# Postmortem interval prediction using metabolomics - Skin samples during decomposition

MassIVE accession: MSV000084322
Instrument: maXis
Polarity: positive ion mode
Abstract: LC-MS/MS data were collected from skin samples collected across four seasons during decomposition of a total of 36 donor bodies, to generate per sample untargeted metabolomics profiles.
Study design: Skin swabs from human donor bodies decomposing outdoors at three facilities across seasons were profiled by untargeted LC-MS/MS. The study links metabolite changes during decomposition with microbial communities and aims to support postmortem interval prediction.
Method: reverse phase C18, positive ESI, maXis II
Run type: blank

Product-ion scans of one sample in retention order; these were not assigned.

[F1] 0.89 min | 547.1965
m/z | Intensity
--- | ---
233.0773 | 179
337.1055 | 999
338.1051 | 167

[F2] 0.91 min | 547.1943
m/z | Intensity
--- | ---
233.0760 | 187
337.1041 | 999
338.1073 | 180

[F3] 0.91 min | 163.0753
m/z | Intensity
--- | ---
105.0356 | 999
105.1986 | 166

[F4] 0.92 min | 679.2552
m/z | Intensity
--- | ---
337.0183 | 41
337.1022 | 507
338.1123 | 87
365.1346 | 999
366.1405 | 263

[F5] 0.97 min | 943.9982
m/z | Intensity
--- | ---
200.9462 | 87
321.1906 | 56
375.1398 | 58
455.9480 | 61
506.6163 | 30
571.2956 | 84
574.8713 | 66
635.3374 | 52
644.6415 | 84
849.0126 | 73
891.0165 | 44
901.0157 | 39
940.9020 | 97
941.0038 | 76
943.9943 | 999

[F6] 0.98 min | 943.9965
m/z | Intensity
--- | ---
295.0657 | 78
306.8766 | 45
328.9013 | 65
340.2315 | 49
430.0945 | 55
482.0355 | 26
510.8286 | 33
514.0491 | 62
523.1006 | 40
526.9120 | 80
541.0280 | 36
553.2819 | 49
629.1279 | 38
633.3077 | 36
635.3135 | 61
660.0864 | 65
663.2963 | 43
907.0954 | 22
943.9996 | 999

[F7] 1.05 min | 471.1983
m/z | Intensity
--- | ---
163.0692 | 72
197.0463 | 86
233.0756 | 519
234.0879 | 89
261.0519 | 110
261.1057 | 999
262.1095 | 284
263.0702 | 93
326.0450 | 110
330.0882 | 62
337.1076 | 148
339.2188 | 107
355.1413 | 93
366.1317 | 153
451.2400 | 89

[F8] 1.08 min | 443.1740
m/z | Intensity
--- | ---
215.0318 | 66
233.0172 | 60
233.0786 | 999
233.1185 | 106
233.2296 | 82
234.0760 | 157
234.0982 | 118
261.0832 | 46
261.1151 | 72
267.0392 | 59
285.0697 | 55
303.0059 | 41
344.1749 | 84
359.2534 | 45
397.0049 | 43

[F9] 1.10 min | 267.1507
m/z | Intensity
--- | ---
105.0287 | 127
109.1072 | 137
163.0228 | 134
169.1552 | 137
215.0343 | 258
223.0140 | 65
224.1225 | 222
241.0749 | 163
244.0588 | 39
245.0271 | 144
247.2392 | 78
251.1741 | 46
263.0624 | 127
265.1921 | 114
267.1530 | 999

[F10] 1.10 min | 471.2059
m/z | Intensity
--- | ---
196.9605 | 85
233.0157 | 51
233.0783 | 484
234.0568 | 67
259.0963 | 65
261.0123 | 48
261.1078 | 999
262.0764 | 52
262.1141 | 127
263.1210 | 293
283.0215 | 65
337.0642 | 51
343.2185 | 51
355.2092 | 61
359.0552 | 76
433.1473 | 45
451.1908 | 51
469.1898 | 74

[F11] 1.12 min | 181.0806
m/z | Intensity
--- | ---
105.0330 | 311
111.1152 | 171
123.0305 | 124
133.0303 | 44
133.9987 | 135
152.9536 | 138
159.9696 | 319
173.0492 | 105
177.9844 | 80
181.0826 | 999

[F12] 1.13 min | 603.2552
m/z | Intensity
--- | ---
233.0810 | 113
235.0589 | 62
259.1010 | 84
261.1094 | 404
262.1012 | 66
263.1194 | 75
264.7924 | 65
275.0577 | 87
289.1612 | 66
337.1244 | 208
338.0743 | 62
338.1092 | 62
347.0062 | 61
357.2332 | 68
365.0756 | 155
365.1339 | 999
366.0812 | 63
366.1274 | 258
367.1454 | 65
367.1926 | 97
371.0618 | 79
443.1285 | 59

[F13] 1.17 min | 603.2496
m/z | Intensity
--- | ---
249.0333 | 99
261.1082 | 294
262.0761 | 49
262.1118 | 47
289.1444 | 66
329.2069 | 47
337.1140 | 148
357.2198 | 112
364.9429 | 58
365.0443 | 90
365.1339 | 999
366.0781 | 55
366.1366 | 550
366.1843 | 49
367.1505 | 41
368.1251 | 46
368.1450 | 55
373.2654 | 84
392.9164 | 57
435.1696 | 66
438.0873 | 54
563.1108 | 51

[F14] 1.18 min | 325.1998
m/z | Intensity
--- | ---
139.1490 | 204
178.9964 | 168
193.1191 | 192
195.1795 | 180
215.0141 | 118
227.2177 | 196
237.0155 | 262
251.0911 | 168
266.1627 | 145
267.0692 | 149
285.2665 | 157
293.1666 | 43
293.7353 | 47
323.0940 | 188
325.2017 | 999

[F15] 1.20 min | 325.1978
m/z | Intensity
--- | ---
88.0779 | 144
115.0796 | 137
181.0748 | 180
190.0446 | 109
214.9908 | 144
247.0811 | 207
247.1765 | 160
265.2534 | 180
275.1409 | 180
283.2512 | 199
285.2888 | 160
303.3115 | 148
323.2378 | 74
323.3578 | 82
325.2015 | 999

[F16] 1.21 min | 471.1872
m/z | Intensity
--- | ---
233.0747 | 274
234.0953 | 55
259.0911 | 54
261.0752 | 224
261.1093 | 999
262.1166 | 132
263.0483 | 46
270.1367 | 54
309.0009 | 73
313.0865 | 43
339.1140 | 67
371.0604 | 57
469.1146 | 49

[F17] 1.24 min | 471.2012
m/z | Intensity
--- | ---
183.0926 | 58
233.0429 | 46
233.0757 | 213
260.0661 | 60
261.1059 | 999
262.1168 | 118
275.0491 | 80
334.0781 | 76
351.9742 | 74
356.8008 | 63
469.1446 | 69

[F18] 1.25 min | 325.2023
m/z | Intensity
--- | ---
105.0347 | 95
149.0497 | 133
165.1633 | 78
175.1174 | 131
181.0800 | 78
181.1610 | 133
195.0949 | 153
199.1588 | 112
209.9387 | 92
235.0475 | 78
235.1482 | 97
244.0428 | 82
264.0836 | 92
265.2254 | 86
267.1372 | 80
268.1455 | 138
273.1543 | 138
275.1611 | 140
285.2995 | 105
293.1807 | 121
301.0817 | 78
325.1987 | 999

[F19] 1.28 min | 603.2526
m/z | Intensity
--- | ---
197.0538 | 91
243.0469 | 84
261.0746 | 87
261.1137 | 404
319.2301 | 94
337.0701 | 75
337.1070 | 86
337.1985 | 63
338.1023 | 68
339.2080 | 68
340.1911 | 82
365.0576 | 111
365.0844 | 255
365.1304 | 999
366.0769 | 79
366.0975 | 60
366.1373 | 190
367.1513 | 63
390.0479 | 79
393.0764 | 87
410.0491 | 60
601.4577 | 84

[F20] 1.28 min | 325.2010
m/z | Intensity
--- | ---
105.0387 | 102
135.1161 | 107
151.0415 | 104
163.1519 | 133
203.0325 | 82
213.0505 | 78
215.9811 | 46
241.2135 | 85
265.2516 | 172
267.0412 | 225
267.2575 | 107
275.1479 | 158
277.1566 | 158
283.2566 | 167
285.0605 | 247
314.3223 | 114
323.0715 | 119
323.1919 | 53
325.2003 | 999

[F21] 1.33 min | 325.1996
m/z | Intensity
--- | ---
97.0677 | 248
110.1076 | 203
112.9913 | 199
125.0975 | 234
160.9992 | 168
181.1655 | 157
249.0564 | 335
265.2476 | 290
275.1283 | 161
303.1715 | 133
307.1805 | 286
323.0757 | 140
323.3065 | 112
325.1974 | 999

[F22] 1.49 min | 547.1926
m/z | Intensity
--- | ---
233.0770 | 105
337.1052 | 999
338.1095 | 184

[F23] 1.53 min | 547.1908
m/z | Intensity
--- | ---
233.0784 | 122
337.1045 | 999
338.1090 | 162
339.1054 | 44

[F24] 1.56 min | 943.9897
m/z | Intensity
--- | ---
358.0137 | 99
361.0059 | 75
406.9669 | 69
424.5014 | 127
454.9462 | 27
455.9748 | 127
534.8644 | 104
565.9252 | 67
567.9301 | 32
626.2659 | 82
664.3862 | 38
665.2751 | 18
678.3455 | 105
705.9247 | 57
881.2956 | 18
885.4476 | 30
901.9987 | 59
922.3829 | 57
926.2271 | 49
943.9868 | 999

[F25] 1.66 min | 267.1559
m/z | Intensity
--- | ---
105.0335 | 166
111.1141 | 107
191.1830 | 151
196.1001 | 75
248.2303 | 122
249.1327 | 101
251.1974 | 223
265.2029 | 166
267.1546 | 999

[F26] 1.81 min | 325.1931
m/z | Intensity
--- | ---
79.9572 | 710
105.0386 | 762
114.0825 | 670
163.1362 | 158
216.0263 | 512
232.0909 | 500
247.2424 | 434
257.1520 | 710
265.0916 | 710
269.0654 | 710
275.1491 | 434
283.2648 | 604
285.0566 | 881
289.1356 | 841
303.1493 | 999
314.8380 | 618
323.0870 | 618
323.1527 | 447
323.2179 | 631

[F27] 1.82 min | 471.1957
m/z | Intensity
--- | ---
160.9790 | 142
217.1012 | 123
233.0365 | 71
233.0770 | 661
234.0878 | 65
259.0913 | 116
261.1061 | 999
262.1092 | 149
265.0103 | 103
311.2136 | 73
315.1511 | 73
337.1061 | 205
338.1029 | 73
427.0839 | 54
428.2319 | 58
449.9039 | 47
453.2602 | 73

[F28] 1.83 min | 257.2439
m/z | Intensity
--- | ---
105.0243 | 317
130.0851 | 134
134.0665 | 755
150.1411 | 706
164.0829 | 487
205.0435 | 585
206.1867 | 597
214.1193 | 706
220.1943 | 560
222.2263 | 694
233.0697 | 646
235.0980 | 999
239.1232 | 755
240.1262 | 511
253.0195 | 426

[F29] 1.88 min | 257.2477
m/z | Intensity
--- | ---
84.0574 | 119
85.1037 | 122
101.0554 | 182
105.0148 | 114
105.0313 | 189
117.0898 | 140
142.1120 | 135
163.0714 | 288
164.0706 | 80
164.1536 | 65
201.2013 | 158
205.0413 | 49
220.1839 | 143
233.0640 | 99
235.0843 | 93
239.1151 | 88
239.1396 | 88
240.1230 | 166
247.0883 | 171
257.2467 | 999

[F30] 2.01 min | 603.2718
m/z | Intensity
--- | ---
105.0337 | 55
234.0882 | 43
261.0547 | 52
261.1084 | 190
262.0687 | 58
262.1193 | 52
337.1006 | 281
338.1240 | 52
339.1989 | 55
339.2245 | 122
348.9591 | 44
352.8625 | 66
357.2055 | 58
362.2096 | 62
365.1378 | 999
366.1307 | 248
373.1544 | 61
427.1663 | 70

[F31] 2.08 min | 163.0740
m/z | Intensity
--- | ---
105.0343 | 365
113.9609 | 56
163.0729 | 999

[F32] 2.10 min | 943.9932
m/z | Intensity
--- | ---
274.8376 | 90
352.8562 | 35
357.1547 | 104
371.8504 | 35
615.2275 | 50
632.3102 | 31
633.2256 | 57
663.3452 | 53
672.9800 | 75
677.9218 | 68
677.9943 | 42
689.1058 | 80
730.9062 | 24
731.3080 | 57
757.9945 | 33
783.0660 | 44
789.9601 | 71
790.0210 | 57
898.8188 | 71
901.9697 | 77
940.5193 | 46
943.9838 | 999

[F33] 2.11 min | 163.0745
m/z | Intensity
--- | ---
91.0537 | 253
105.0313 | 999
105.1341 | 86

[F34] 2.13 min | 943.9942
m/z | Intensity
--- | ---
242.1352 | 60
339.9175 | 63
366.1398 | 52
393.9404 | 46
424.4041 | 66
444.9518 | 44
462.9669 | 43
493.0725 | 46
529.5760 | 41
556.1366 | 44
599.1149 | 33
610.2911 | 53
664.2639 | 64
665.2706 | 34
665.3547 | 46
672.8904 | 42
732.1408 | 40
751.0631 | 46
921.8262 | 29
940.9871 | 53
941.4847 | 59
943.9908 | 999

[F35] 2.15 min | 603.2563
m/z | Intensity
--- | ---
179.0025 | 136
196.9925 | 89
261.0605 | 79
261.1113 | 646
269.0503 | 85
285.0966 | 106
288.9786 | 70
291.2205 | 75
319.2083 | 117
330.9434 | 83
337.0999 | 138
337.1777 | 68
339.1642 | 83
341.2281 | 79
347.0853 | 68
363.1656 | 85
365.1340 | 999
366.1271 | 571
408.0752 | 121
409.0201 | 134
448.9970 | 70
559.3356 | 96

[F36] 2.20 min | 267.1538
m/z | Intensity
--- | ---
133.0808 | 163
153.1311 | 138
211.0145 | 73
215.0222 | 152
225.1102 | 31
249.1575 | 115
263.0856 | 98
265.2602 | 191
267.1536 | 999

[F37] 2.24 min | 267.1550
m/z | Intensity
--- | ---
141.0859 | 240
165.1360 | 181
191.0427 | 149
198.9863 | 249
215.0269 | 104
249.1526 | 176
267.1531 | 999

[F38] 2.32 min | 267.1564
m/z | Intensity
--- | ---
141.0775 | 149
197.0416 | 158
247.0210 | 135
250.1346 | 129
265.2461 | 236
267.1527 | 999

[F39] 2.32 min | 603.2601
m/z | Intensity
--- | ---
160.9895 | 83
215.0192 | 114
233.0841 | 114
261.0339 | 131
261.1089 | 290
262.1113 | 78
291.1261 | 93
319.2242 | 104
331.8589 | 83
337.0621 | 68
337.1107 | 252
337.2147 | 79
338.1204 | 72
342.1148 | 79
357.2279 | 97
365.0062 | 151
365.0633 | 125
365.1361 | 999
366.1104 | 261
366.1386 | 172
367.0970 | 72
409.0408 | 134

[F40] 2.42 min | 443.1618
m/z | Intensity
--- | ---
105.0350 | 63
121.0932 | 82
163.0660 | 74
191.0191 | 79
220.0477 | 91
232.9804 | 73
233.0770 | 999
233.1212 | 58
234.0826 | 110
259.0172 | 101
262.0838 | 82
270.0128 | 67
285.0120 | 54
303.0271 | 49
316.9051 | 49
333.1175 | 85
337.1037 | 60
338.1234 | 92
389.1729 | 86
400.0461 | 94
402.1476 | 58
424.1513 | 55

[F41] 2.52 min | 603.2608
m/z | Intensity
--- | ---
261.1071 | 505
262.1052 | 128
263.1207 | 146
289.1298 | 106
293.2041 | 92
337.0670 | 80
337.0959 | 155
338.1048 | 96
354.8863 | 106
357.2276 | 120
364.9714 | 94
365.1329 | 999
366.0344 | 84
366.1077 | 159
366.1454 | 273
372.9003 | 88
387.2693 | 84
395.0634 | 82
396.0756 | 96
409.0470 | 166
555.2559 | 84
564.1649 | 80

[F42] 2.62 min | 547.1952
m/z | Intensity
--- | ---
233.0759 | 123
337.1030 | 999
338.1082 | 134

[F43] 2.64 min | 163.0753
m/z | Intensity
--- | ---
105.0312 | 666
163.0752 | 999

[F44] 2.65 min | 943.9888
m/z | Intensity
--- | ---
233.0811 | 166
293.1503 | 142
342.0794 | 98
386.9864 | 63
391.0860 | 101
401.0834 | 117
444.1424 | 169
446.8936 | 131
491.0209 | 73
545.9510 | 147
550.2836 | 120
607.0259 | 68
610.3116 | 93
630.0487 | 98
663.3701 | 139
679.2198 | 106
686.9490 | 82
696.9850 | 79
730.1541 | 136
903.0107 | 71
922.0062 | 122
943.9778 | 999

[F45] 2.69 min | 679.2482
m/z | Intensity
--- | ---
337.1020 | 386
338.1108 | 83
365.1354 | 999
366.1396 | 188

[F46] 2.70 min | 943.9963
m/z | Intensity
--- | ---
328.9654 | 98
337.1068 | 114
338.1221 | 149
367.1427 | 94
395.4319 | 116
421.9668 | 69
565.9793 | 71
573.1494 | 73
596.9846 | 57
604.9572 | 112
629.1675 | 69
661.3355 | 106
663.3546 | 118
664.3828 | 65
665.1801 | 63
677.1565 | 84
743.1099 | 73
789.9879 | 65
810.9396 | 75
902.0281 | 59
922.2383 | 63
943.9999 | 999

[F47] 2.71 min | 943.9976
m/z | Intensity
--- | ---
220.0022 | 45
233.0791 | 57
259.0036 | 71
327.2386 | 50
337.0977 | 119
338.1070 | 141
349.1695 | 106
463.8799 | 30
495.0909 | 27
552.9840 | 45
609.3025 | 87
638.3428 | 52
663.2250 | 25
734.1187 | 35
867.9734 | 64
927.5670 | 35
941.1236 | 62
943.9835 | 999

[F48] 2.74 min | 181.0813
m/z | Intensity
--- | ---
95.0887 | 291
97.9672 | 559
105.0331 | 582
141.9590 | 999
154.0709 | 291
159.9674 | 456
164.0757 | 330

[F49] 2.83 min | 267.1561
m/z | Intensity
--- | ---
139.1098 | 84
167.1094 | 47
171.1116 | 73
191.0910 | 80
243.0597 | 124
243.9796 | 71
249.1589 | 100
256.9204 | 93
265.1276 | 55
267.1521 | 999

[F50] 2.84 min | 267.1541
m/z | Intensity
--- | ---
105.0099 | 778
157.0546 | 543
177.0315 | 822
203.0334 | 837
214.9704 | 822
245.0200 | 881
245.0449 | 837
247.0804 | 206
248.2481 | 514
249.1379 | 822
253.0064 | 367
262.0884 | 558
263.0544 | 470
265.1203 | 999

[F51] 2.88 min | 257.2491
m/z | Intensity
--- | ---
103.0784 | 184
105.0231 | 234
109.1049 | 194
118.0909 | 122
129.0923 | 237
131.1059 | 228
158.1239 | 169
163.0777 | 337
205.1969 | 134
217.0686 | 131
233.0706 | 278
235.0527 | 162
235.0942 | 197
238.2118 | 122
239.1096 | 125
239.1338 | 175
239.2259 | 140
247.0866 | 109
251.9343 | 97
257.2528 | 999

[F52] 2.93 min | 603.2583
m/z | Intensity
--- | ---
231.0794 | 87
233.0455 | 82
243.0872 | 68
261.1032 | 93
290.1578 | 65
291.0654 | 68
291.1088 | 69
337.0963 | 214
337.1961 | 89
338.1039 | 100
339.1573 | 59
357.2256 | 115
365.0434 | 72
365.1364 | 999
366.1347 | 108
366.1597 | 75
367.1490 | 159
392.1846 | 66
409.0524 | 80
410.0624 | 62
513.2019 | 70
565.7037 | 62

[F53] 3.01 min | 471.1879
m/z | Intensity
--- | ---
233.0789 | 378
242.1420 | 80
259.0944 | 81
261.0793 | 78
261.1097 | 999
262.1095 | 303
323.1660 | 56
359.0713 | 97
413.2734 | 63
429.2803 | 68
469.3199 | 51

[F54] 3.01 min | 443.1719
m/z | Intensity
--- | ---
198.0976 | 91
229.0718 | 74
232.1002 | 103
233.0282 | 69
233.0794 | 999
234.0818 | 92
243.0594 | 79
247.0833 | 82
267.0225 | 59
279.0249 | 98
302.1052 | 87
313.1430 | 92
337.1064 | 54
349.0069 | 119
441.1623 | 47

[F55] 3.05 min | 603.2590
m/z | Intensity
--- | ---
215.0157 | 116
247.9308 | 84
261.1078 | 523
262.1078 | 100
289.1176 | 98
291.1949 | 112
337.0143 | 190
337.1159 | 268
337.2160 | 155
338.0971 | 82
339.2218 | 176
365.1362 | 999
365.8361 | 80
366.1389 | 564
395.0677 | 108
407.0473 | 215
408.0355 | 110
408.0607 | 145
409.0601 | 233
445.9942 | 141
564.1766 | 155
588.3691 | 86

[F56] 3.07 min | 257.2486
m/z | Intensity
--- | ---
95.0866 | 356
105.0348 | 415
129.0886 | 381
135.1152 | 237
154.1656 | 322
163.0652 | 482
165.1028 | 423
177.1526 | 999
217.0257 | 407
220.2126 | 847
233.0358 | 525
237.2147 | 347
238.2253 | 347
247.0889 | 449
250.9285 | 203

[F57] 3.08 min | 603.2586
m/z | Intensity
--- | ---
227.9154 | 97
233.0770 | 107
235.0761 | 120
261.1044 | 241
262.1001 | 92
295.0919 | 88
329.0124 | 106
337.1140 | 153
339.1971 | 224
339.2315 | 102
358.9303 | 109
365.0804 | 259
365.1373 | 999
366.1069 | 241
366.1414 | 314
395.0500 | 83
409.0322 | 81
409.0625 | 93
458.2570 | 86
568.1703 | 79
601.1232 | 79
601.4276 | 86

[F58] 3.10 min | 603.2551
m/z | Intensity
--- | ---
233.0503 | 71
261.0607 | 65
261.0853 | 127
261.1190 | 163
262.0870 | 64
262.1236 | 72
289.0892 | 118
289.1410 | 156
302.8801 | 81
337.1064 | 85
338.0878 | 67
344.1899 | 67
361.1630 | 72
365.0845 | 78
365.1393 | 999
366.1416 | 83
367.1021 | 70
393.1955 | 64
395.0809 | 67
408.0578 | 61
409.0561 | 83
411.0593 | 81

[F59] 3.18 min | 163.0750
m/z | Intensity
--- | ---
97.9933 | 54
105.0340 | 262
106.0272 | 49
106.0418 | 57
163.0730 | 999

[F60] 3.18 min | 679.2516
m/z | Intensity
--- | ---
337.1033 | 486
338.1046 | 122
365.1347 | 999
366.1394 | 205

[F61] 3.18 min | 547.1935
m/z | Intensity
--- | ---
233.0752 | 167
337.0376 | 71
337.1025 | 999
338.1068 | 218
339.1159 | 53

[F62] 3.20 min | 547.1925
m/z | Intensity
--- | ---
233.0723 | 114
337.1030 | 999
338.1056 | 182

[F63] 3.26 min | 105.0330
m/z | Intensity
--- | ---
104.9907 | 111
105.0326 | 999
